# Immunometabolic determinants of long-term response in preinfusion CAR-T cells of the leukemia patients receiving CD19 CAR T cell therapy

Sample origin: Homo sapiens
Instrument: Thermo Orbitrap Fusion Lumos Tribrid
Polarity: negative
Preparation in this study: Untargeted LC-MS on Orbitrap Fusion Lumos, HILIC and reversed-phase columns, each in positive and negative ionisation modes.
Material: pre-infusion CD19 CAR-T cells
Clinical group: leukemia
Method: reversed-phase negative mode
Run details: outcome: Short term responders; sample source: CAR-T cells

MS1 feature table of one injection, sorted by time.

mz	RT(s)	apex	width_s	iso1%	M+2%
168.9913	61	7.8e4	6	-	-
650.9410	61	7.3e4	2	-	-
712.9413	61	6.7e4	2	-	-
738.9642	61	6.3e4	2	-	-
676.9641	61	5.8e4	2	-	-
956.9032	61	5.7e4	2	-	-
652.9382	61	5.5e4	3	-	-
557.0049	61	5.4e4	3	-	-
504.1027	61	5.2e4	3	-	-
156.9332	61	4.7e4	2	-	-
379.0869	62	3.1e5	4	13	-
128.0358	62	3.1e5	4	11	-
242.0806	62	3.1e5	3	-	-
716.9828	62	3.0e5	3	13	-
425.0928	62	2.6e5	4	16	-
202.0488	62	2.5e5	4	-	-
654.9826	62	2.3e5	3	-	-
695.0006	62	2.3e5	3	-	-
354.0741	62	1.8e5	3	-	-
319.8125	62	1.4e5	6	-	-
121.0448	62	1.4e5	4	-	-
431.0379	62	1.4e5	4	-	-
292.0732	62	1.3e5	3	-	-
412.8836	62	1.2e5	4	-	-
131.0353	62	1.1e5	59	-	-
814.9601	62	1.1e5	3	-	-
836.9418	62	1.1e5	3	-	-
795.1578	62	1.0e5	4	-	-
475.0488	62	9.7e4	4	-	-
612.9972	62	9.5e4	4	-	-
292.9242	62	9.2e4	6	-	-
383.1011	62	8.1e4	2	-	-
532.8423	62	7.2e4	3	-	-
413.0483	62	7.1e4	3	-	-
656.9799	62	7.0e4	2	-	-
934.9194	62	6.8e4	2	-	-
617.1862	62	6.6e4	3	-	-
550.9972	62	6.5e4	3	-	-
488.9966	62	6.4e4	2	-	-
595.2045	62	6.1e4	3	-	-
